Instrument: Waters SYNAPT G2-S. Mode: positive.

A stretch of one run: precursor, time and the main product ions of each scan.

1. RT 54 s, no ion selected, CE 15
| m/z | rel. int. |
|---|---|
| 89.060 | 100 |
| 105.070 | 26 |
| 133.086 | 90 |
| 177.112 | 41 |
| 196.145 | 23 |
| 239.106 | 28 |
| 283.263 | 34 |
| 311.295 | 27 |
| 337.105 | 45 |
| 365.136 | 76 |

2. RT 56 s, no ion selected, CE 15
| m/z | rel. int. |
|---|---|
| 89.060 | 100 |
| 105.070 | 22 |
| 133.086 | 100 |
| 177.112 | 44 |
| 196.144 | 23 |
| 283.263 | 28 |
| 298.274 | 31 |
| 311.294 | 25 |
| 337.105 | 43 |
| 365.136 | 61 |

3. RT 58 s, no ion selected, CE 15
| m/z | rel. int. |
|---|---|
| 87.044 | 22 |
| 89.060 | 100 |
| 133.086 | 90 |
| 177.112 | 44 |
| 184.073 | 25 |
| 283.263 | 29 |
| 311.295 | 23 |
| 337.105 | 39 |
| 365.136 | 62 |
| 582.273 | 27 |

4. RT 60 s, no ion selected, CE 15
| m/z | rel. int. |
|---|---|
| 89.060 | 100 |
| 133.086 | 86 |
| 177.112 | 43 |
| 184.073 | 35 |
| 283.263 | 28 |
| 311.294 | 23 |
| 316.321 | 43 |
| 337.105 | 36 |
| 365.136 | 52 |
| 582.273 | 32 |

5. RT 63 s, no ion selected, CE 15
| m/z | rel. int. |
|---|---|
| 89.060 | 76 |
| 133.086 | 75 |
| 177.112 | 37 |
| 184.073 | 41 |
| 283.263 | 22 |
| 316.321 | 100 |
| 332.331 | 30 |
| 337.105 | 28 |
| 365.136 | 49 |
| 582.273 | 31 |

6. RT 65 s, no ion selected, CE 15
| m/z | rel. int. |
|---|---|
| 89.060 | 100 |
| 133.086 | 91 |
| 177.112 | 52 |
| 184.073 | 56 |
| 283.263 | 23 |
| 316.321 | 50 |
| 337.104 | 32 |
| 365.136 | 52 |
| 520.338 | 24 |
| 582.272 | 53 |

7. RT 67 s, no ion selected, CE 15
| m/z | rel. int. |
|---|---|
| 87.044 | 24 |
| 89.060 | 100 |
| 133.086 | 91 |
| 177.112 | 47 |
| 184.073 | 27 |
| 283.263 | 27 |
| 326.378 | 46 |
| 337.105 | 30 |
| 365.136 | 52 |
| 582.273 | 57 |

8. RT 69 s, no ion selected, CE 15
| m/z | rel. int. |
|---|---|
| 89.060 | 32 |
| 133.086 | 29 |
| 177.112 | 13 |
| 186.222 | 11 |
| 283.263 | 9 |
| 326.378 | 100 |
| 327.381 | 24 |
| 337.105 | 10 |
| 365.136 | 17 |
| 582.273 | 16 |

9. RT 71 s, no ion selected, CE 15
| m/z | rel. int. |
|---|---|
| 89.060 | 100 |
| 133.086 | 97 |
| 177.112 | 48 |
| 184.073 | 83 |
| 283.263 | 31 |
| 326.305 | 96 |
| 326.378 | 41 |
| 337.105 | 39 |
| 365.136 | 59 |
| 582.273 | 70 |

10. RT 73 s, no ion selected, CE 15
| m/z | rel. int. |
|---|---|
| 89.060 | 100 |
| 133.086 | 91 |
| 177.112 | 40 |
| 184.073 | 49 |
| 263.146 | 24 |
| 283.263 | 27 |
| 311.294 | 27 |
| 337.104 | 38 |
| 365.135 | 56 |
| 582.272 | 73 |

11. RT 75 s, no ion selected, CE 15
| m/z | rel. int. |
|---|---|
| 89.060 | 51 |
| 104.107 | 41 |
| 133.086 | 48 |
| 177.112 | 26 |
| 184.073 | 100 |
| 365.136 | 24 |
| 496.340 | 44 |
| 582.273 | 36 |
| 735.418 | 32 |
| 751.393 | 40 |

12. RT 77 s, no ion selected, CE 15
| m/z | rel. int. |
|---|---|
| 89.060 | 42 |
| 104.107 | 38 |
| 133.086 | 37 |
| 184.073 | 100 |
| 283.263 | 24 |
| 365.136 | 23 |
| 478.328 | 27 |
| 496.340 | 62 |
| 582.273 | 31 |
| 751.395 | 18 |

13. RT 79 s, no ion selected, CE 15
| m/z | rel. int. |
|---|---|
| 89.060 | 100 |
| 104.107 | 36 |
| 133.086 | 84 |
| 177.112 | 45 |
| 184.073 | 92 |
| 283.263 | 37 |
| 337.105 | 31 |
| 365.136 | 46 |
| 496.340 | 29 |
| 582.273 | 73 |

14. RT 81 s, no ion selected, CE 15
| m/z | rel. int. |
|---|---|
| 89.060 | 100 |
| 133.086 | 89 |
| 177.112 | 43 |
| 184.073 | 56 |
| 283.263 | 48 |
| 337.105 | 40 |
| 365.136 | 52 |
| 413.266 | 25 |
| 522.355 | 28 |
| 582.273 | 80 |

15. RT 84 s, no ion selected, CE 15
| m/z | rel. int. |
|---|---|
| 87.044 | 22 |
| 89.060 | 100 |
| 133.086 | 85 |
| 177.112 | 46 |
| 184.074 | 23 |
| 283.263 | 27 |
| 311.294 | 21 |
| 337.105 | 38 |
| 365.136 | 57 |
| 582.273 | 73 |

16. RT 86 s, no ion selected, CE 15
| m/z | rel. int. |
|---|---|
| 87.044 | 21 |
| 89.060 | 100 |
| 133.086 | 90 |
| 177.112 | 44 |
| 283.263 | 27 |
| 311.295 | 25 |
| 337.105 | 34 |
| 365.136 | 54 |
| 413.265 | 23 |
| 582.273 | 70 |

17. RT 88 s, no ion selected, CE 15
| m/z | rel. int. |
|---|---|
| 89.060 | 71 |
| 133.086 | 71 |
| 177.112 | 35 |
| 365.136 | 38 |
| 525.180 | 60 |
| 581.243 | 100 |
| 582.246 | 32 |
| 582.273 | 42 |
| 637.305 | 80 |
| 659.287 | 51 |

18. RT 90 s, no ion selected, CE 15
| m/z | rel. int. |
|---|---|
| 159.076 | 30 |
| 307.129 | 41 |
| 473.192 | 35 |
| 474.195 | 9 |
| 719.424 | 99 |
| 720.427 | 41 |
| 721.430 | 10 |
| 735.398 | 100 |
| 736.401 | 41 |
| 737.400 | 17 |

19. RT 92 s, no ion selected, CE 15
| m/z | rel. int. |
|---|---|
| 159.076 | 44 |
| 307.129 | 66 |
| 455.181 | 11 |
| 473.192 | 87 |
| 474.195 | 21 |
| 529.254 | 19 |
| 719.424 | 100 |
| 720.427 | 42 |
| 735.398 | 58 |
| 736.401 | 25 |

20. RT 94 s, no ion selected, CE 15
| m/z | rel. int. |
|---|---|
| 159.076 | 14 |
| 307.129 | 21 |
| 473.192 | 32 |
| 474.195 | 8 |
| 719.424 | 81 |
| 720.427 | 34 |
| 721.430 | 8 |
| 735.398 | 100 |
| 736.401 | 41 |
| 737.401 | 16 |

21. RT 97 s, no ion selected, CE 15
| m/z | rel. int. |
|---|---|
| 89.060 | 36 |
| 133.086 | 34 |
| 365.137 | 17 |
| 366.298 | 29 |
| 719.424 | 66 |
| 720.428 | 27 |
| 733.382 | 17 |
| 735.398 | 100 |
| 736.401 | 42 |
| 737.401 | 19 |

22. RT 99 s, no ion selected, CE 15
| m/z | rel. int. |
|---|---|
| 89.060 | 100 |
| 133.086 | 90 |
| 177.112 | 45 |
| 184.073 | 36 |
| 337.104 | 36 |
| 365.136 | 51 |
| 582.273 | 52 |
| 719.424 | 57 |
| 735.397 | 91 |
| 736.400 | 43 |

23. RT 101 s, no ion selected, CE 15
| m/z | rel. int. |
|---|---|
| 89.060 | 100 |
| 133.086 | 95 |
| 177.113 | 47 |
| 337.105 | 36 |
| 358.368 | 27 |
| 365.136 | 51 |
| 413.266 | 26 |
| 582.272 | 52 |
| 719.424 | 29 |
| 735.399 | 44 |

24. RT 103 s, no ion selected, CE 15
| m/z | rel. int. |
|---|---|
| 87.044 | 23 |
| 89.060 | 100 |
| 133.086 | 89 |
| 177.112 | 46 |
| 283.263 | 26 |
| 311.294 | 25 |
| 337.105 | 30 |
| 365.136 | 44 |
| 582.272 | 36 |
| 735.396 | 24 |

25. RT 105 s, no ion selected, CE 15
| m/z | rel. int. |
|---|---|
| 89.060 | 82 |
| 104.107 | 39 |
| 133.086 | 77 |
| 177.112 | 40 |
| 184.073 | 100 |
| 337.104 | 30 |
| 365.136 | 42 |
| 506.361 | 30 |
| 524.371 | 62 |
| 582.273 | 46 |

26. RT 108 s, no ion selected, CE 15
| m/z | rel. int. |
|---|---|
| 89.060 | 100 |
| 104.107 | 29 |
| 133.086 | 97 |
| 177.112 | 41 |
| 184.073 | 71 |
| 311.294 | 62 |
| 337.104 | 32 |
| 365.136 | 43 |
| 524.371 | 57 |
| 582.273 | 43 |

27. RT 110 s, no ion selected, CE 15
| m/z | rel. int. |
|---|---|
| 87.044 | 24 |
| 89.060 | 100 |
| 133.086 | 87 |
| 177.112 | 45 |
| 283.263 | 28 |
| 311.294 | 52 |
| 337.104 | 31 |
| 365.135 | 47 |
| 413.267 | 22 |
| 582.273 | 50 |

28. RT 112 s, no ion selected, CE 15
| m/z | rel. int. |
|---|---|
| 87.044 | 20 |
| 89.060 | 100 |
| 133.086 | 98 |
| 177.112 | 51 |
| 283.263 | 26 |
| 311.294 | 27 |
| 337.105 | 34 |
| 365.135 | 46 |
| 413.266 | 31 |
| 582.272 | 53 |

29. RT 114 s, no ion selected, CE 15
| m/z | rel. int. |
|---|---|
| 87.044 | 20 |
| 89.060 | 100 |
| 133.086 | 96 |
| 177.112 | 46 |
| 283.262 | 22 |
| 311.294 | 25 |
| 337.105 | 33 |
| 365.136 | 45 |
| 413.266 | 27 |
| 582.272 | 44 |

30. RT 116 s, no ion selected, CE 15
| m/z | rel. int. |
|---|---|
| 89.060 | 100 |
| 133.086 | 93 |
| 177.112 | 47 |
| 283.263 | 26 |
| 311.294 | 26 |
| 337.105 | 31 |
| 365.136 | 51 |
| 413.267 | 29 |
| 423.002 | 26 |
| 582.273 | 38 |
